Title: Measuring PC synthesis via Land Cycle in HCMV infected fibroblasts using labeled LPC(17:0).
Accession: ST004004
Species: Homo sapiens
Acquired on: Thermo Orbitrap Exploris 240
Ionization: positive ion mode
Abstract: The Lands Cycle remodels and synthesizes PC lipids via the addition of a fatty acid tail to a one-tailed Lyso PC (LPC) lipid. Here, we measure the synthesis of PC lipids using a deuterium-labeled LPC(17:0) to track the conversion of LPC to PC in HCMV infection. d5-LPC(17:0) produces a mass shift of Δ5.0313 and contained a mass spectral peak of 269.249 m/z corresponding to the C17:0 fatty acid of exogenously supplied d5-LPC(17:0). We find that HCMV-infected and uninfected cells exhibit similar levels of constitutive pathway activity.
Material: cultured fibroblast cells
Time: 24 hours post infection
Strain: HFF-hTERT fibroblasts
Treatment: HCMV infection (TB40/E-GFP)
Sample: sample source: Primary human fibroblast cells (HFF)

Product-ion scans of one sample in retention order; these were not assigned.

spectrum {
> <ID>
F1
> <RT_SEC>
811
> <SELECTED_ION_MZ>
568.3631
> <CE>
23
# mass	RelativeIntensity
483.271	100
418.443	35
115.955	35
429.500	32
117.933	31
68.890	31
}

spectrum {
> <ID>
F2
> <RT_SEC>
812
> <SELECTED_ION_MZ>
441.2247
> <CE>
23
# mass	RelativeIntensity
441.224	100
228.965	1
}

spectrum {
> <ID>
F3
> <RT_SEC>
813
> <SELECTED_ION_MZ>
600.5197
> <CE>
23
# mass	RelativeIntensity
202.089	100
133.086	64
221.136	51
90.022	50
98.001	47
112.048	46
188.888	46
159.988	41
}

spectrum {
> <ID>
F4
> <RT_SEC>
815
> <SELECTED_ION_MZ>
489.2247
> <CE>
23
# mass	RelativeIntensity
489.225	100
377.189	2
228.960	1
400.984	1
433.250	1
228.973	1
128.839	1
425.482	1
159.945	1
}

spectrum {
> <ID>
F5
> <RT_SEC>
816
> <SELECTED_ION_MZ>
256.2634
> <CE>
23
# mass	RelativeIntensity
256.263	100
}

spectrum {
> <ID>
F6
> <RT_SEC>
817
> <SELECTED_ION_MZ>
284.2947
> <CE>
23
# mass	RelativeIntensity
284.295	100
}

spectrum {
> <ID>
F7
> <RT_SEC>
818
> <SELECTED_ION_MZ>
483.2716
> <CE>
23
# mass	RelativeIntensity
399.178	100
107.967	43
467.359	37
133.086	24
420.259	17
210.852	16
65.920	15
127.153	15
344.306	14
}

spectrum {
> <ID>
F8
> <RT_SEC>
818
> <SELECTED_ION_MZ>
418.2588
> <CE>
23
# mass	RelativeIntensity
228.962	100
418.257	61
203.255	44
397.729	43
363.903	42
254.875	41
91.067	41
310.708	40
132.933	39
282.090	38
}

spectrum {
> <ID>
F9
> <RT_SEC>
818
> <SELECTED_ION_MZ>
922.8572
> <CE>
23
# mass	RelativeIntensity
623.575	100
649.590	30
102.128	15
367.336	10
623.640	6
201.164	6
228.961	6
473.433	5
870.647	5
635.593	5
797.057	4
515.388	4
745.806	4
}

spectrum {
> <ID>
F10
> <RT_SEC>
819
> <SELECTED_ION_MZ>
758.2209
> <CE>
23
# mass	RelativeIntensity
389.339	100
299.061	74
429.088	46
281.051	36
415.037	31
503.108	31
355.070	29
359.028	24
390.343	18
221.084	17
239.095	13
341.017	9
225.043	9
149.045	8
369.351	8
758.224	8
295.103	7
167.055	6
}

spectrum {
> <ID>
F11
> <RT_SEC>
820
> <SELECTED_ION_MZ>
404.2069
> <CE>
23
# mass	RelativeIntensity
228.963	100
404.208	70
213.944	57
382.770	55
173.195	51
115.868	45
158.034	45
151.060	42
}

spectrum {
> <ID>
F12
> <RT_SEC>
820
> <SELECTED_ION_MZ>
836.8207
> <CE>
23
# mass	RelativeIntensity
102.128	100
202.089	48
471.181	37
726.849	31
328.008	31
156.900	28
140.046	28
168.943	28
}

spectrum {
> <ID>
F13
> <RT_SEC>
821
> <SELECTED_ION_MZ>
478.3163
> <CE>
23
# mass	RelativeIntensity
228.969	100
445.929	50
428.753	50
147.044	49
402.867	46
116.990	46
173.216	42
}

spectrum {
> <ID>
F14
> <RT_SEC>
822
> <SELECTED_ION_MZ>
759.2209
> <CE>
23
# mass	RelativeIntensity
390.343	100
389.338	94
299.062	54
281.051	44
504.107	37
430.090	34
416.037	29
356.070	27
300.064	25
503.107	24
429.088	22
359.029	22
415.037	20
282.053	18
355.070	16
221.085	12
341.018	10
239.095	10
}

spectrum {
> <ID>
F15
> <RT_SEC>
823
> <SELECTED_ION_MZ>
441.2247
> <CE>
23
# mass	RelativeIntensity
441.224	100
228.969	1
}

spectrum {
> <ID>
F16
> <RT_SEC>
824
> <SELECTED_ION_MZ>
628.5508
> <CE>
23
# mass	RelativeIntensity
228.966	100
88.057	69
220.906	69
624.390	63
426.424	63
332.277	63
186.934	61
166.051	61
470.571	60
135.857	57
436.947	56
68.888	56
}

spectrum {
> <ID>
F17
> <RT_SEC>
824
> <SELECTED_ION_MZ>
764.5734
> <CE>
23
# mass	RelativeIntensity
102.128	100
202.078	24
663.453	20
607.391	12
85.101	5
659.059	4
}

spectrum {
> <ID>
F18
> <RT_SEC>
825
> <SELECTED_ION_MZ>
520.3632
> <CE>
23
# mass	RelativeIntensity
202.078	100
228.970	24
203.082	19
56.947	13
309.096	13
164.982	12
66.045	12
273.125	12
464.392	12
}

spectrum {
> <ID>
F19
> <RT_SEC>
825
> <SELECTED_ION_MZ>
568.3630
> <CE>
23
# mass	RelativeIntensity
483.273	100
202.077	99
203.082	26
409.094	17
543.007	16
113.053	15
}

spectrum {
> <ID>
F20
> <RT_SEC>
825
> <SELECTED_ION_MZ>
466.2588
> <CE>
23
# mass	RelativeIntensity
202.078	100
272.718	15
111.109	15
168.099	15
281.078	15
381.169	14
98.960	14
84.985	13
}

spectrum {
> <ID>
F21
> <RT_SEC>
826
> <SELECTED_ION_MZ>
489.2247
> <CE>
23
# mass	RelativeIntensity
489.225	100
202.078	4
433.251	2
377.187	2
228.967	1
203.081	1
227.798	1
109.931	1
}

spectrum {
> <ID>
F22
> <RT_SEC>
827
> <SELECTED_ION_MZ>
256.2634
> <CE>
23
# mass	RelativeIntensity
256.263	100
}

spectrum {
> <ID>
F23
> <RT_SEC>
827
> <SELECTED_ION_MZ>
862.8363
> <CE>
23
# mass	RelativeIntensity
102.128	100
228.965	85
563.501	66
651.015	45
255.254	40
643.660	40
138.885	38
506.292	38
265.989	37
137.056	35
}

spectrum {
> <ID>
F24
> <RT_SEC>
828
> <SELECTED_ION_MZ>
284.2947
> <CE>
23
# mass	RelativeIntensity
284.295	100
}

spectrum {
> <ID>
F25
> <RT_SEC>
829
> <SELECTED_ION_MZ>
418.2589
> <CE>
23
# mass	RelativeIntensity
228.961	100
228.972	75
345.652	63
217.113	56
65.953	56
148.021	54
}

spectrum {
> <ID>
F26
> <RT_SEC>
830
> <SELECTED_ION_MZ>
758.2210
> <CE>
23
# mass	RelativeIntensity
299.062	100
429.088	67
355.070	59
503.107	56
415.037	53
281.051	50
359.029	39
239.096	20
341.018	17
221.085	16
758.222	13
149.045	10
167.055	10
225.043	9
184.074	8
202.089	7
475.007	6
295.104	6
}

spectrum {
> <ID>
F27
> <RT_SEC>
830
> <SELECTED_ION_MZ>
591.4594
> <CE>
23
# mass	RelativeIntensity
591.459	100
}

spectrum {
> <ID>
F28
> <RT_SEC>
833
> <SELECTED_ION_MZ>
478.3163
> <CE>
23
# mass	RelativeIntensity
228.967	100
221.257	87
234.875	86
375.129	77
314.260	75
54.944	71
}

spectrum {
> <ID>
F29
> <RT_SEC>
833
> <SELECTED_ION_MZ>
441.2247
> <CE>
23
# mass	RelativeIntensity
441.224	100
441.297	6
441.190	5
}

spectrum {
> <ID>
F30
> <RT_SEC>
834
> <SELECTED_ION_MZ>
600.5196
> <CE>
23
# mass	RelativeIntensity
202.089	100
254.839	56
178.179	55
227.286	54
}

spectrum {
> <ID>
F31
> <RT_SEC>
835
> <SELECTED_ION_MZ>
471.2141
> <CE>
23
# mass	RelativeIntensity
471.214	100
405.321	6
237.133	4
216.754	2
219.124	2
65.044	2
235.118	2
133.086	2
}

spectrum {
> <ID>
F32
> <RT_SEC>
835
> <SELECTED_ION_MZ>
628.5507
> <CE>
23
# mass	RelativeIntensity
228.963	100
501.118	60
554.942	60
131.840	53
74.930	50
}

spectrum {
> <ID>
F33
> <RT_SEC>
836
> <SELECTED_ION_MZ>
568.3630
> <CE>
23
# mass	RelativeIntensity
483.271	100
202.090	44
437.122	29
120.127	27
366.395	27
539.904	27
284.254	26
485.206	24
168.817	23
160.203	22
94.021	22
}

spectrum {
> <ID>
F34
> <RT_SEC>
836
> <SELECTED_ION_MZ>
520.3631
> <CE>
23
# mass	RelativeIntensity
170.046	100
477.295	97
249.883	84
66.971	76
88.096	75
}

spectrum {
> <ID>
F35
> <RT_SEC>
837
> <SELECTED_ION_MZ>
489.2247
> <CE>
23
# mass	RelativeIntensity
489.225	100
433.251	2
377.188	2
400.986	1
228.964	1
108.911	1
82.109	1
320.111	1
369.902	1
310.002	1
152.972	1
}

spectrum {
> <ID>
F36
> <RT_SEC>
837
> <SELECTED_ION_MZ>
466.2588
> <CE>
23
# mass	RelativeIntensity
384.806	100
107.967	92
302.180	90
357.223	78
138.950	76
256.759	72
}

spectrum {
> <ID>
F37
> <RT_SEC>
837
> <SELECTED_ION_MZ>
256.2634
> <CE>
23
# mass	RelativeIntensity
256.263	100
}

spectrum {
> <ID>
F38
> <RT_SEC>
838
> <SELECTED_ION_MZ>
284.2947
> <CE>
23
# mass	RelativeIntensity
284.294	100
}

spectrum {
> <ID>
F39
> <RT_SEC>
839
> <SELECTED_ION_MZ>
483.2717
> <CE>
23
# mass	RelativeIntensity
399.178	100
107.967	48
483.268	25
400.181	18
86.050	16
89.060	16
325.349	14
128.095	14
183.887	14
369.074	14
100.997	14
236.083	13
97.883	13
}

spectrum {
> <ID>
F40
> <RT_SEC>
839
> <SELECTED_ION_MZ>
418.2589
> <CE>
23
# mass	RelativeIntensity
228.969	100
71.029	87
79.886	87
184.014	85
253.094	81
212.159	81
252.291	79
313.185	77
54.901	73
269.055	72
}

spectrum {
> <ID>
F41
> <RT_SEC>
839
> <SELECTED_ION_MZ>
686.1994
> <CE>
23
# mass	RelativeIntensity
431.086	100
429.088	44
430.088	36
355.071	36
202.078	35
357.066	31
361.027	23
359.029	20
221.085	16
356.070	14
360.029	13
686.204	12
343.016	12
341.017	11
239.095	10
90.873	8
588.507	8
299.062	7
}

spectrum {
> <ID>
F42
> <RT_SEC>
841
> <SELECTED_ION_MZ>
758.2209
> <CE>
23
# mass	RelativeIntensity
299.062	100
429.089	72
281.051	64
503.107	59
355.071	50
415.037	41
359.028	40
202.078	27
239.095	21
341.018	20
221.085	18
149.045	16
225.043	13
167.055	9
228.972	8
203.081	7
228.959	6
295.103	6
}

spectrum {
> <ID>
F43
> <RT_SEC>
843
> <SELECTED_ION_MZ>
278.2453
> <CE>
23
# mass	RelativeIntensity
278.246	100
228.965	17
60.014	14
174.998	13
}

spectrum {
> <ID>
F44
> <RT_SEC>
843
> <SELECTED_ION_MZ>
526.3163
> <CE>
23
# mass	RelativeIntensity
441.223	100
327.201	33
107.967	27
400.168	25
168.201	19
99.053	18
132.932	17
62.088	17
111.132	16
104.929	16
}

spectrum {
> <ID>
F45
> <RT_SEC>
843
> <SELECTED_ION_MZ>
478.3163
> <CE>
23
# mass	RelativeIntensity
185.825	100
190.221	94
436.832	93
183.871	89
167.057	88
457.505	87
107.120	86
460.167	83
80.987	80
363.753	80
81.080	77
}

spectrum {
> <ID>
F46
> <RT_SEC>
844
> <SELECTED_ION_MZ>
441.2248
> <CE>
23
# mass	RelativeIntensity
441.224	100
202.066	1
}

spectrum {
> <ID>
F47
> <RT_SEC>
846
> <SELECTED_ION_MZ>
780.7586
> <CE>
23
# mass	RelativeIntensity
228.964	100
184.074	74
202.089	63
298.154	50
299.079	49
183.016	46
128.932	46
119.917	45
}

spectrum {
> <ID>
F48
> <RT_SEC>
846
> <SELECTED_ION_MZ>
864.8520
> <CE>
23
# mass	RelativeIntensity
102.128	100
565.520	44
577.518	43
202.090	40
464.160	23
224.031	20
}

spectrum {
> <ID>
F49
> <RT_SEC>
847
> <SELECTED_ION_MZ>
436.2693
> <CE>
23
# mass	RelativeIntensity
216.810	100
149.833	82
114.059	82
}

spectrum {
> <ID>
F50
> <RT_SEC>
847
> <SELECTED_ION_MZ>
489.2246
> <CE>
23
# mass	RelativeIntensity
489.225	100
377.188	2
433.250	2
228.968	1
474.517	1
140.111	1
59.947	1
400.985	1
281.094	1
238.298	1
455.901	1
82.997	1
}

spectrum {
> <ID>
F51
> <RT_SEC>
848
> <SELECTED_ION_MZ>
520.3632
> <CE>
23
# mass	RelativeIntensity
202.090	100
486.828	67
397.201	63
431.056	62
332.405	61
488.553	60
}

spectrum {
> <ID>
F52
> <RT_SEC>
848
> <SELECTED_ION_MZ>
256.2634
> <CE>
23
# mass	RelativeIntensity
256.263	100
}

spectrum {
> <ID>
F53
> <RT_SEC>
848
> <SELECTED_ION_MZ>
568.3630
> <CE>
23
# mass	RelativeIntensity
483.274	100
324.920	22
345.046	21
344.023	21
126.902	20
494.386	20
313.985	20
556.919	19
171.165	19
359.266	19
120.077	18
276.715	18
199.006	17
}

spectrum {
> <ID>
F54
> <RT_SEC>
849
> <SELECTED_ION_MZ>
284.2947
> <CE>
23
# mass	RelativeIntensity
284.294	100
}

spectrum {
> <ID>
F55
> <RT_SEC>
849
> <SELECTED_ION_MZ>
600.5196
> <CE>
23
# mass	RelativeIntensity
112.091	100
109.042	95
108.846	85
}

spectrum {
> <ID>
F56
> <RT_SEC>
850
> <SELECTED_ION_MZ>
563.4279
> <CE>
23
# mass	RelativeIntensity
563.428	100
}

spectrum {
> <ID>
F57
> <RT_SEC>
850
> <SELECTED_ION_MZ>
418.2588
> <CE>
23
# mass	RelativeIntensity
228.967	100
247.795	63
82.963	63
254.736	58
215.169	53
188.855	51
}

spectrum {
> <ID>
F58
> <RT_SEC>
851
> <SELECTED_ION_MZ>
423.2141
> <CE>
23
# mass	RelativeIntensity
423.214	100
89.060	2
228.961	1
196.801	1
228.972	1
51.004	1
85.894	1
87.006	1
177.995	1
133.086	1
131.949	1
89.002	1
53.033	1
}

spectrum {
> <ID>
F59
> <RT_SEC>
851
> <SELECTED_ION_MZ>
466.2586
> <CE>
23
# mass	RelativeIntensity
409.627	100
299.150	90
97.497	85
271.192	81
122.189	79
}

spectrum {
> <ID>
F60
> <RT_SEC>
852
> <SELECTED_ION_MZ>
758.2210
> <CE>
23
# mass	RelativeIntensity
299.062	100
429.089	76
503.107	64
355.070	52
281.051	49
415.037	43
359.028	34
221.085	19
149.045	18
239.095	18
341.019	15
758.221	12
228.964	11
167.056	11
225.043	10
202.089	9
295.103	7
184.074	7
}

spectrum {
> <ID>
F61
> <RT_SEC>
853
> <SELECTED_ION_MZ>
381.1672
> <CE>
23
# mass	RelativeIntensity
381.167	100
228.971	1
}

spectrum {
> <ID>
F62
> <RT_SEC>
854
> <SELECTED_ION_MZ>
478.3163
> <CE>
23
# mass	RelativeIntensity
202.089	100
67.966	56
228.960	54
219.147	50
462.458	49
149.075	45
268.170	44
170.078	43
203.993	43
188.198	42
}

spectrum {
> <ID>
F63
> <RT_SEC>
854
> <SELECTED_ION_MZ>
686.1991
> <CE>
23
# mass	RelativeIntensity
431.086	100
429.088	50
357.067	43
355.070	43
430.088	43
359.029	22
361.025	22
686.201	17
360.029	15
356.073	13
228.963	12
343.015	12
491.053	10
110.942	10
239.095	10
221.084	9
643.585	8
238.042	8
}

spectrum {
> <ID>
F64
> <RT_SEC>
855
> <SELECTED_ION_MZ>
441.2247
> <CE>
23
# mass	RelativeIntensity
441.225	100
441.298	5
}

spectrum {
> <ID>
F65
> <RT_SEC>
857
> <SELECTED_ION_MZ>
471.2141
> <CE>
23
# mass	RelativeIntensity
471.214	100
202.078	10
405.321	4
237.133	2
219.122	2
108.858	2
187.797	2
55.996	2
219.879	2
115.856	2
205.249	2
181.019	2
}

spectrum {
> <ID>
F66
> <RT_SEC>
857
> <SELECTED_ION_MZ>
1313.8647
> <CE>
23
# mass	RelativeIntensity
355.070	100
202.078	66
221.084	47
239.095	35
299.063	30
429.089	28
295.103	28
356.071	26
225.043	20
281.051	17
431.087	15
359.028	14
371.104	13
445.118	13
430.089	12
823.265	11
203.082	11
936.420	10
}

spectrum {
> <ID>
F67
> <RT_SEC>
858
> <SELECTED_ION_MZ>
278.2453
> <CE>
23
# mass	RelativeIntensity
278.246	100
202.078	90
83.953	13
70.985	12
276.028	12
79.906	12
88.986	11
}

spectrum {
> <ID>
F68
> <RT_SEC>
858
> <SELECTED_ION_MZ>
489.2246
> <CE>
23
# mass	RelativeIntensity
489.225	100
377.189	1
228.965	1
433.250	1
260.069	1
317.067	1
187.936	1
87.893	1
91.921	1
81.091	1
}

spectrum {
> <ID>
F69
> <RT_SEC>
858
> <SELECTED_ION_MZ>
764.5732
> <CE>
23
# mass	RelativeIntensity
102.128	100
663.451	23
607.390	15
85.101	4
}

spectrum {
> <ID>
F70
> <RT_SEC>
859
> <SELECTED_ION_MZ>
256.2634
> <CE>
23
# mass	RelativeIntensity
256.263	100
}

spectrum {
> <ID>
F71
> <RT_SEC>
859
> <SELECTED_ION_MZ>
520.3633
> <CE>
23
# mass	RelativeIntensity
228.971	100
202.090	93
106.108	49
132.000	45
130.072	43
}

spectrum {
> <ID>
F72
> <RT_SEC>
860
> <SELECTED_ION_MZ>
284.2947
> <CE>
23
# mass	RelativeIntensity
284.294	100
}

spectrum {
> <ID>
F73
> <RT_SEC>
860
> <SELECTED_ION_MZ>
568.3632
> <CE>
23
# mass	RelativeIntensity
483.271	100
304.173	25
105.064	25
460.187	24
128.958	22
148.124	21
95.015	21
}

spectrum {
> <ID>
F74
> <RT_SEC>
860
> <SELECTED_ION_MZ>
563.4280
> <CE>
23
# mass	RelativeIntensity
563.428	100
}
